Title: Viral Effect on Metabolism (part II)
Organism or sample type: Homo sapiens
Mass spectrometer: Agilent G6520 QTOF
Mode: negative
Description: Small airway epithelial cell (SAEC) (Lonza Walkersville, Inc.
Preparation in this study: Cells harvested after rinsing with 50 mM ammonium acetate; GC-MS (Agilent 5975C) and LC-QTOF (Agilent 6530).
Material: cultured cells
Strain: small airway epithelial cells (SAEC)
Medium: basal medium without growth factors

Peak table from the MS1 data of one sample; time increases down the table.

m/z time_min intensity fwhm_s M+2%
235.043 0.16 4.1e3 7 -
294.181 0.16 2.3e3 7 -
267.143 0.18 1.8e3 27 -
321.211 0.18 1.6e3 8 -
344.992 0.20 1.3e3 12 -
263.099 0.23 1.5e3 7 -
344.999 0.33 1.3e3 11 -
230.991 0.35 3.3e3 102 -
365.257 0.38 1.4e3 11 -
254.076 0.38 1.3e3 31 -
145.033 0.43 1.2e3 57 -
369.099 0.45 1.3e3 37 -
276.051 0.51 1.4e3 30 -
258.921 0.51 1.2e3 61 -
325.183 0.53 2.0e3 12 -
347.085 0.55 1.2e3 8 -
196.993 0.65 1.8e3 7 -
344.998 0.65 1.4e3 19 -
321.208 0.65 1.3e3 45 -
194.986 0.66 1.3e3 68 -
263.100 0.68 1.5e3 10 -
271.028 0.71 2.7e3 30 -
326.021 0.71 1.3e3 52 -
165.026 0.73 1.3e3 9 -
330.983 0.75 2.4e3 12 -
341.031 0.83 1.7e3 7 -
372.109 0.85 1.4e3 19 -
276.048 0.85 1.4e3 16 -
180.992 0.86 3.0e3 93 -
271.026 0.90 2.4e3 19 -
269.249 0.96 1.7e3 16 -
297.151 0.96 1.3e3 19 -
365.259 0.98 1.6e3 20 -
352.088 0.98 1.5e3 46 -
366.108 0.98 1.3e3 8 -
372.113 0.98 1.2e3 44 -
352.036 1.00 2.0e3 73 -
185.154 1.00 1.2e3 81 -
361.190 1.01 1.5e3 23 -
339.194 1.03 1.2e3 5 -
280.985 1.06 3.4e3 94 -
271.028 1.08 2.5e3 11 -
277.054 1.10 1.4e3 29 -
366.052 1.11 1.5e3 59 -
418.249 1.13 1.3e3 55 -
369.101 1.15 1.5e3 28 -
443.087 1.15 1.3e3 47 -
307.013 1.20 2.3e3 29 -
235.046 1.20 1.7e3 10 -
444.973 1.20 1.6e3 102 -
250.034 1.20 1.3e3 33 -
174.956 1.21 1.6e3 10 -
276.051 1.23 1.7e3 38 -
461.291 1.23 1.3e3 48 -
261.124 1.23 1.3e3 28 -
269.245 1.25 1.6e3 38 -
129.092 1.25 1.5e3 51 -
316.063 1.25 1.3e3 23 -
248.050 1.26 2.2e3 57 -
289.113 1.26 1.3e3 7 -
347.088 1.26 1.3e3 15 -
263.043 1.33 3.2e3 87 -
301.073 1.33 1.3e3 31 -
330.984 1.35 2.6e3 43 -
365.260 1.38 1.4e3 20 -
423.097 1.40 1.3e3 33 -
271.028 1.41 2.5e3 30 -
344.995 1.43 1.6e3 54 -
265.029 1.43 1.2e3 23 -
174.956 1.45 1.8e3 19 -
311.168 1.46 1.7e3 25 -
269.248 1.46 1.6e3 32 -
194.986 1.46 1.5e3 17 -
235.044 1.46 1.4e3 16 -
194.938 1.46 1.3e3 42 -
316.063 1.46 1.3e3 16 -
327.014 1.48 2.3e3 18 -
255.027 1.50 1.5e3 5 -
265.024 1.51 1.2e3 8 -
183.008 1.53 1.3e3 21 -
287.100 1.55 1.9e3 36 -
454.316 1.55 1.7e3 9 -
212.072 1.55 1.2e3 62 -
443.083 1.56 1.3e3 11 -
261.057 1.58 3.2e3 95 -
307.010 1.58 2.2e3 12 -
327.018 1.58 1.9e3 10 -
239.061 1.60 1.4e3 6 -
215.037 1.61 2.0e3 39 -
285.264 1.61 1.3e3 27 -
570.469 1.61 1.3e3 6 -
574.488 1.63 3.6e3 7 -
365.261 1.63 1.6e3 7 -
597.518 1.63 1.4e3 8 -
352.856 1.63 1.4e3 27 -
344.989 1.63 1.3e3 10 -
536.503 1.65 3.9e3 8 -
596.524 1.65 2.5e3 7 -
336.326 1.65 2.2e3 8 -
599.506 1.65 2.1e3 4 -
538.517 1.65 1.9e3 8 -
394.976 1.65 1.7e3 29 -
388.815 1.65 1.6e3 71 -
343.173 1.65 1.5e3 8 -
598.536 1.65 1.4e3 6 -
325.184 1.66 2.1e3 72 -
205.160 1.66 2.1e3 5 -
242.176 1.66 1.7e3 8 -
373.294 1.66 1.6e3 5 -
354.853 1.66 1.3e3 38 -
60.994 1.66 1.3e3 6 -
137.027 1.66 1.3e3 8 -
165.036 1.68 2.5e3 7 -
313.077 1.68 2.0e3 5 -
389.323 1.70 2.9e3 5 -
802.587 1.70 2.0e3 7 -
795.548 1.70 1.6e3 7 -
932.598 1.70 1.5e3 4 -
697.474 1.70 1.3e3 7 -
906.583 1.71 1.3e3 14 -
781.476 1.73 4.1e3 7 -
623.373 1.73 2.8e3 6 -
783.449 1.73 2.5e3 6 -
757.436 1.73 2.5e3 11 -
775.443 1.73 2.1e3 8 -
521.301 1.73 1.8e3 10 -
671.464 1.73 1.8e3 7 -
929.547 1.73 1.7e3 6 -
725.453 1.73 1.7e3 6 -
798.497 1.73 1.7e3 7 -
629.360 1.73 1.6e3 10 -
712.427 1.73 1.4e3 5 -
281.108 1.73 1.3e3 6 -
405.223 1.73 1.3e3 10 -
462.281 1.75 3.9e3 14 -
502.251 1.75 3.8e3 10 -
564.343 1.75 3.7e3 7 -
773.468 1.75 3.6e3 7 -
446.271 1.75 3.6e3 9 -
625.392 1.75 3.6e3 8 -
633.393 1.75 2.8e3 6 -
444.262 1.75 2.6e3 6 -
565.327 1.75 2.5e3 19 -
491.294 1.75 2.5e3 7 -
738.491 1.75 2.5e3 7 -
621.357 1.75 2.5e3 14 -
539.319 1.75 2.1e3 12 -
495.283 1.75 2.0e3 9 -
492.295 1.75 1.9e3 5 -
375.201 1.75 1.8e3 13 -
603.349 1.75 1.8e3 16 -
667.394 1.75 1.6e3 6 -
409.204 1.75 1.6e3 4 -
634.384 1.75 1.6e3 11 -
711.428 1.75 1.4e3 11 -
641.380 1.75 1.4e3 6 -
547.308 1.75 1.4e3 6 -
645.352 1.75 1.4e3 9 -
463.289 1.76 4.2e3 8 -
334.146 1.76 3.8e3 12 -
474.270 1.76 3.7e3 5 -
590.353 1.76 3.1e3 8 -
361.193 1.76 3.1e3 11 -
377.189 1.76 2.7e3 13 -
617.363 1.76 2.7e3 12 -
404.235 1.76 2.6e3 12 -
419.249 1.76 2.5e3 9 -
132.997 1.76 2.2e3 43 -
369.105 1.76 2.2e3 9 -
624.390 1.76 2.2e3 4 -
415.265 1.76 2.2e3 6 -
556.322 1.76 2.1e3 6 -
545.297 1.76 1.9e3 8 -
647.367 1.76 1.9e3 10 -
566.322 1.76 1.9e3 16 -
557.321 1.76 1.8e3 14 -
809.455 1.76 1.6e3 5 -
498.272 1.76 1.6e3 4 -
458.273 1.76 1.6e3 10 -
691.366 1.76 1.6e3 5 -
622.343 1.76 1.5e3 5 -
235.109 1.76 1.5e3 14 -
389.219 1.76 1.4e3 6 -
507.301 1.76 1.4e3 4 -
544.302 1.76 1.4e3 10 -
549.294 1.76 1.3e3 9 -
652.396 1.76 1.3e3 5 -
729.440 1.76 1.3e3 7 -
496.282 1.76 1.3e3 11 -
192.070 1.78 3.3e3 16 -
661.373 1.78 3.1e3 9 -
617.358 1.78 2.7e3 6 -
563.355 1.78 2.4e3 16 -
501.279 1.78 2.4e3 14 -
497.280 1.78 2.3e3 10 -
531.291 1.78 2.3e3 12 -
430.251 1.78 2.3e3 10 -
339.035 1.78 2.1e3 6 -
330.984 1.78 2.1e3 8 -
618.350 1.78 2.1e3 8 -
